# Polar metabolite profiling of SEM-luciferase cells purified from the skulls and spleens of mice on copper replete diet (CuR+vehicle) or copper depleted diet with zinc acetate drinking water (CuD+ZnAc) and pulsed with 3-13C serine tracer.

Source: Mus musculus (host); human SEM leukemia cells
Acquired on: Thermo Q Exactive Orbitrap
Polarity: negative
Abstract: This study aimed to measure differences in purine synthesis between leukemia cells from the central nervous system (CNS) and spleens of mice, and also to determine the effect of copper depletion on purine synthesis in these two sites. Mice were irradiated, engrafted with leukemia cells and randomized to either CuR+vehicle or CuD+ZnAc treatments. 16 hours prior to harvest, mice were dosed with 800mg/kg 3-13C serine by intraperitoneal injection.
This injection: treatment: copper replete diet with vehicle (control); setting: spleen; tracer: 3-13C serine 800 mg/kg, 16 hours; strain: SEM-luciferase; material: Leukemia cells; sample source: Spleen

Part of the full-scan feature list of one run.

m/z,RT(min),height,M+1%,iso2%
533.207,10.52,3.4e5,-,-
189.052,10.52,2.5e5,-,-
453.021,10.52,2.2e5,-,-
291.036,10.52,2.2e5,-,-
157.087,10.52,1.6e5,-,-
379.034,10.54,2.8e6,14,-
112.988,10.54,1.4e6,-,-
546.504,10.54,8.2e5,61,-
243.015,10.54,7.0e5,-,-
135.024,10.54,6.9e5,-,-
135.971,10.54,2.7e5,-,-
136.036,10.54,1.4e5,-,-
676.000,10.54,1.3e5,-,-
735.983,10.56,2.3e6,34,24
285.480,10.56,9.7e5,-,-
311.470,10.56,5.4e5,-,-
281.965,10.56,5.2e5,-,-
703.994,10.56,4.3e5,47,-
154.003,10.56,4.0e5,-,-
185.969,10.56,3.2e5,-,-
757.966,10.56,2.6e5,-,-
135.045,10.56,2.6e5,-,-
337.331,10.56,2.4e5,-,-
519.191,10.56,2.4e5,-,-
112.004,10.56,2.2e5,-,-
392.904,10.58,3.4e6,18,13
625.938,10.58,2.3e6,32,23
368.009,10.58,1.1e6,22,-
367.487,10.58,1.0e6,20,-
631.972,10.58,3.5e5,-,-
565.934,10.58,3.4e5,-,-
647.919,10.58,3.0e5,-,-
538.949,10.58,2.9e5,79,-
509.949,10.58,2.7e5,-,-
252.491,10.58,2.6e5,-,-
574.966,10.58,2.4e5,-,-
586.013,10.58,2.4e5,-,-
564.939,10.58,2.3e5,-,-
170.958,10.58,1.7e5,-,-
333.047,10.58,1.5e5,-,-
362.052,10.60,2.6e6,11,-
78.959,10.60,2.6e6,-,-
516.974,10.60,2.4e6,52,-
549.940,10.60,2.0e6,29,16
528.460,10.60,2.0e6,40,-
175.036,10.60,1.4e6,-,-
587.981,10.60,1.1e6,29,-
392.037,10.60,5.4e5,-,-
668.980,10.60,5.3e5,-,-
312.464,10.60,4.9e5,43,-
424.043,10.60,4.9e5,-,-
272.481,10.60,3.6e5,-,-
726.955,10.60,3.4e5,-,-
310.989,10.60,3.2e5,-,-
567.939,10.60,2.6e5,-,-
327.181,10.60,2.3e5,-,-
547.222,10.60,2.1e5,-,-
158.925,10.60,2.1e5,-,-
285.026,10.60,2.1e5,-,-
545.969,10.62,2.9e6,25,16
281.464,10.62,1.2e6,-,-
286.478,10.62,7.1e5,41,-
282.462,10.62,5.5e5,36,-
465.477,10.62,4.8e5,56,-
276.981,10.62,3.6e5,-,-
576.948,10.62,3.6e5,67,-
744.087,10.62,3.4e5,-,-
180.522,10.62,3.2e5,-,-
189.022,10.62,2.3e5,-,-
476.991,10.62,2.1e5,-,-
362.042,10.64,1.8e6,-,-
563.936,10.64,7.1e5,-,-
573.965,10.64,6.1e5,-,-
447.992,10.64,5.2e5,-,-
293.486,10.64,4.4e5,-,-
260.861,10.64,3.4e5,-,-
311.971,10.64,2.5e5,-,-
359.990,10.64,2.1e5,-,-
272.001,10.64,2.1e5,-,-
298.157,10.64,2.0e5,-,-
723.915,10.64,1.9e5,-,-
75.009,10.65,2.7e6,-,-
570.966,10.65,1.9e6,34,15
241.012,10.65,1.3e6,-,-
323.029,10.65,8.7e5,-,-
285.977,10.65,6.4e5,-,-
135.051,10.65,5.4e5,-,-
466.003,10.65,5.0e5,-,-
623.948,10.65,3.2e5,-,-
442.976,10.65,3.1e5,-,-
263.461,10.65,2.9e5,-,-
211.002,10.65,2.5e5,-,-
424.965,10.65,2.4e5,-,-
273.026,10.65,2.1e5,-,-
180.030,10.65,1.9e5,-,-
200.994,10.65,1.9e5,-,-
346.057,10.67,3.1e6,19,5
309.047,10.67,1.4e6,15,-
390.037,10.67,9.8e5,-,-
408.060,10.67,5.6e5,-,-
164.028,10.67,4.8e5,-,-
371.539,10.67,3.7e5,-,-
405.001,10.67,3.6e5,-,-
580.026,10.67,3.0e5,-,-
424.978,10.67,2.7e5,-,-
281.052,10.67,2.5e5,-,-
539.948,10.67,1.7e5,-,-
372.004,10.69,1.1e6,23,-
353.053,10.69,4.0e5,-,-
87.020,10.69,2.5e5,-,-
182.976,10.69,2.1e5,-,-
166.051,10.69,1.3e5,-,-
461.059,10.71,7.9e5,27,-
267.036,10.71,4.5e5,-,-
410.103,10.71,1.5e5,-,-
101.036,10.73,2.5e5,-,-
133.034,10.73,2.3e5,-,-
142.051,10.73,2.0e5,-,-
203.104,10.73,1.7e5,-,-
448.006,10.73,1.7e5,-,-
154.049,10.73,1.5e5,-,-
536.070,10.73,1.4e5,-,-
261.967,10.75,7.2e5,-,-
263.041,10.75,2.7e5,-,-
426.041,10.75,1.6e5,-,-
189.005,10.75,1.4e5,-,-
393.038,10.75,1.3e5,-,-
164.018,10.75,1.3e5,-,-
345.028,10.77,1.6e5,-,-
211.025,10.77,1.4e5,-,-
586.994,10.77,1.3e5,-,-
259.023,10.79,1.2e6,-,-
154.948,10.79,2.4e5,-,-
281.249,10.79,2.3e5,-,-
232.925,10.79,2.0e5,-,-
206.031,10.79,2.0e5,-,-
521.060,10.79,1.7e5,-,-
158.010,10.79,1.6e5,-,-
451.074,10.81,5.9e5,-,-
357.047,10.81,4.5e5,-,-
375.039,10.81,3.8e5,-,-
299.041,10.81,3.6e5,-,-
291.009,10.81,2.4e5,-,-
237.125,10.81,2.0e5,-,-
143.035,10.81,2.0e5,-,-
269.132,10.81,1.6e5,-,-
179.035,10.81,1.5e5,-,-
197.996,10.83,1.0e6,-,-
465.090,10.83,2.4e5,-,-
221.031,10.83,2.0e5,-,-
152.981,10.83,1.8e5,-,-
174.947,10.83,1.4e5,-,-
377.073,10.83,1.3e5,-,-
171.988,10.83,1.2e5,-,-
341.074,10.85,2.5e6,14,-
367.053,10.85,2.4e6,15,-
245.031,10.85,1.8e6,-,-
742.072,10.85,3.3e5,-,-
517.998,10.85,2.7e5,-,-
195.030,10.85,1.8e5,-,-
124.003,10.85,1.7e5,-,-
194.046,10.85,1.6e5,-,-
495.081,10.85,1.6e5,-,-
221.155,10.85,1.4e5,-,-
166.051,10.85,1.3e5,-,-
167.005,10.85,1.3e5,-,-
335.007,10.87,1.9e6,15,-
233.031,10.87,3.0e5,-,-
539.070,10.87,2.1e5,-,-
113.036,10.87,1.9e5,-,-
163.077,10.87,1.8e5,-,-
309.507,10.87,1.6e5,-,-
383.018,10.87,1.5e5,-,-
239.004,10.87,1.4e5,-,-
130.015,10.87,1.4e5,-,-
94.030,10.87,1.4e5,-,-
288.976,10.89,3.4e5,-,-
207.030,10.89,2.4e5,-,-
164.036,10.89,2.1e5,-,-
203.057,10.89,1.8e5,-,-
395.084,10.89,1.4e5,-,-
100.986,10.91,7.8e5,-,-
319.012,10.91,7.1e5,-,-
461.904,10.91,2.4e5,-,-
382.966,10.91,2.2e5,-,-
318.016,10.91,1.7e5,-,-
291.017,10.91,1.7e5,-,-
240.052,10.91,1.5e5,-,-
197.978,10.92,1.4e6,-,-
303.017,10.92,1.1e6,-,-
275.041,10.92,9.7e5,-,-
295.031,10.92,8.4e5,-,-
334.011,10.92,4.3e5,-,-
337.023,10.92,3.9e5,-,-
175.017,10.92,3.6e5,-,-
275.089,10.92,3.2e5,-,-
197.971,10.92,2.7e5,-,-
263.022,10.92,2.1e5,-,-
580.957,10.92,2.1e5,-,-
224.057,10.92,1.7e5,-,-
130.999,10.92,1.6e5,-,-
215.020,10.92,1.4e5,-,-
230.980,10.92,1.3e5,-,-
149.009,10.94,5.0e5,-,-
246.991,10.94,3.1e5,-,-
213.041,10.94,3.0e5,-,-
302.021,10.94,2.8e5,-,-
254.972,10.94,2.6e5,-,-
293.016,10.94,1.6e5,-,-
154.051,10.94,1.4e5,-,-
243.051,10.94,1.1e5,-,-
124.007,10.94,1.0e5,-,-
145.014,10.96,2.6e6,-,-
201.004,10.96,2.4e5,-,-
229.036,10.96,2.3e5,-,-
102.056,10.96,2.1e5,-,-
130.051,10.96,1.5e5,-,-
423.079,10.96,1.5e5,-,-
153.992,10.98,4.7e5,-,-
313.021,10.98,2.6e5,-,-
189.041,10.98,2.3e5,-,-
175.062,10.98,1.7e5,-,-
197.965,10.98,1.6e5,-,-
433.063,10.98,1.4e5,-,-
219.051,10.98,1.4e5,-,-
217.072,10.98,1.4e5,-,-
184.986,11.00,2.4e6,-,-
578.961,11.00,9.4e5,27,-
343.032,11.00,5.2e5,-,-
197.914,11.00,3.0e5,-,-
513.091,11.00,2.0e5,-,-
171.067,11.00,1.7e5,-,-
317.052,11.00,1.6e5,-,-
223.025,11.00,1.6e5,-,-
206.968,11.00,1.4e5,-,-
331.049,11.00,1.2e5,-,-
285.073,11.00,1.1e5,-,-
303.084,11.02,4.9e5,-,-
235.046,11.02,3.9e5,-,-
403.016,11.02,2.7e5,-,-
505.065,11.02,2.7e5,-,-
449.039,11.02,2.7e5,-,-
183.030,11.02,1.7e5,-,-
124.023,11.02,1.5e5,-,-
184.062,11.02,9.7e4,-,-
426.071,11.04,1.1e6,-,-
285.026,11.04,9.4e5,20,-
365.037,11.04,7.5e5,21,-
541.086,11.04,4.4e5,-,-
523.075,11.04,3.7e5,-,-
570.999,11.04,1.9e5,-,-
91.030,11.04,1.6e5,-,-
170.995,11.04,1.6e5,-,-
185.082,11.04,1.3e5,-,-
237.077,11.04,1.3e5,-,-
213.078,11.04,1.2e5,-,-
197.979,11.06,1.3e6,-,-
153.991,11.06,6.3e5,-,-
380.017,11.06,4.2e5,-,-
198.064,11.06,2.7e5,-,-
423.981,11.06,2.4e5,-,-
403.053,11.06,1.4e5,-,-
130.015,11.06,1.4e5,-,-
540.089,11.06,1.3e5,-,-
402.012,11.08,2.6e6,-,-
379.089,11.08,6.2e5,-,-
265.057,11.08,5.1e5,-,-
385.063,11.08,3.7e5,-,-
381.982,11.08,3.4e5,-,-
441.992,11.08,2.8e5,-,-
232.010,11.08,2.6e5,-,-
546.988,11.08,1.9e5,-,-
154.049,11.08,1.9e5,-,-
185.046,11.08,1.8e5,-,-
239.004,11.08,1.1e5,-,-
339.058,11.10,4.5e5,-,-
425.074,11.10,3.6e5,-,-
477.070,11.10,3.2e5,-,-
241.036,11.10,2.2e5,-,-
351.058,11.10,2.2e5,-,-
159.067,11.10,1.8e5,-,-
392.049,11.10,1.7e5,-,-
167.005,11.10,1.7e5,-,-
127.040,11.10,1.6e5,-,-
380.987,11.10,1.4e5,-,-
542.089,11.10,1.3e5,-,-
199.025,11.10,1.2e5,-,-
460.901,11.12,1.1e6,-,-
154.003,11.12,5.4e5,-,-
322.045,11.12,3.9e5,-,-
198.062,11.12,3.3e5,-,-
249.062,11.12,2.7e5,-,-
335.044,11.12,2.7e5,-,-
200.009,11.12,2.3e5,-,-
100.004,11.12,2.3e5,-,-
427.074,11.12,2.0e5,-,-
287.923,11.12,1.4e5,-,-
136.004,11.12,1.4e5,-,-
139.023,11.12,1.4e5,-,-
399.059,11.12,1.4e5,-,-
233.155,11.12,1.4e5,-,-
181.026,11.12,1.3e5,-,-
150.002,11.12,1.1e5,-,-
197.979,11.14,1.5e6,-,-
205.036,11.14,4.2e5,-,-
187.061,11.14,1.8e5,-,-
365.073,11.14,1.6e5,-,-
196.062,11.14,1.5e5,-,-
454.092,11.14,1.5e5,-,-
331.032,11.14,1.3e5,-,-
87.045,11.14,1.2e5,-,-
175.035,11.16,3.3e5,-,-
394.993,11.16,1.8e5,-,-
189.504,11.16,1.6e5,-,-
171.140,11.16,1.6e5,-,-
202.036,11.16,1.5e5,-,-
395.084,11.16,1.5e5,-,-
175.017,11.18,3.8e5,-,-
389.986,11.18,3.2e5,-,-
380.049,11.18,2.4e5,-,-
200.002,11.18,1.8e5,-,-
139.015,11.18,1.1e5,-,-
102.028,11.18,1.1e5,-,-
111.009,11.20,3.4e6,-,-
409.100,11.20,1.2e6,21,-
279.036,11.20,9.8e5,-,-
305.052,11.20,9.2e5,20,-
390.982,11.20,9.1e5,21,-
288.918,11.20,7.0e5,-,-
257.031,11.20,3.3e5,-,-
273.026,11.20,2.3e5,-,-
225.041,11.20,2.0e5,-,-
260.993,11.20,1.9e5,-,-
95.014,11.20,1.8e5,-,-
116.960,11.20,1.8e5,-,-
108.046,11.20,1.5e5,-,-
157.087,11.20,1.4e5,-,-
127.051,11.20,1.2e5,-,-
201.982,11.20,1.0e5,-,-
393.049,11.22,7.5e5,-,-
100.988,11.22,4.8e5,-,-
270.992,11.22,3.8e5,-,-
96.985,11.22,1.9e5,-,-
156.013,11.22,1.8e5,-,-
180.031,11.22,1.7e5,-,-
155.989,11.22,1.3e5,-,-
171.988,11.22,1.2e5,-,-
168.030,11.22,1.2e5,-,-
175.087,11.22,1.1e5,-,-
140.981,11.23,2.9e5,-,-
113.036,11.23,2.0e5,-,-
426.058,11.23,1.2e5,-,-
427.055,11.25,6.0e5,-,-
193.036,11.25,4.7e5,-,-
166.055,11.25,3.3e5,-,-
283.068,11.25,3.2e5,-,-
170.995,11.25,1.5e5,-,-
424.043,11.25,1.5e5,-,-
128.968,11.27,2.9e6,-,-
312.008,11.27,1.1e6,-,-
304.996,11.27,6.0e5,-,-
175.032,11.27,3.9e5,-,-
349.042,11.27,2.9e5,-,-
269.015,11.27,1.9e5,-,-
441.051,11.27,1.8e5,-,-
201.077,11.27,1.5e5,-,-
219.176,11.27,1.3e5,-,-
371.539,11.29,8.8e5,38,-
744.088,11.29,8.2e5,34,-
391.053,11.29,7.8e5,34,-
263.022,11.29,3.9e5,-,-
321.009,11.29,3.5e5,-,-
278.999,11.29,1.9e5,-,-
173.026,11.29,1.8e5,-,-
153.986,11.29,1.7e5,-,-
277.145,11.29,1.7e5,-,-
112.999,11.29,1.6e5,-,-
197.010,11.29,1.5e5,-,-
241.217,11.29,1.4e5,-,-
81.046,11.29,1.4e5,-,-
221.155,11.29,1.3e5,-,-
236.106,11.29,1.3e5,-,-
306.016,11.31,1.5e6,-,-
74.994,11.31,2.9e5,-,-
235.027,11.31,2.7e5,-,-
233.011,11.31,2.7e5,-,-
617.956,11.31,2.7e5,-,-
277.018,11.31,2.5e5,-,-
304.000,11.31,2.2e5,-,-
236.024,11.31,2.1e5,-,-
170.979,11.31,1.9e5,-,-
423.079,11.31,1.7e5,-,-
172.971,11.31,1.5e5,-,-
240.052,11.31,1.3e5,-,-
364.022,11.31,1.3e5,-,-
309.952,11.31,1.3e5,-,-
322.981,11.31,1.1e5,-,-
265.021,11.33,1.9e6,12,-
200.953,11.33,1.0e6,-,-
132.995,11.33,8.9e5,-,-
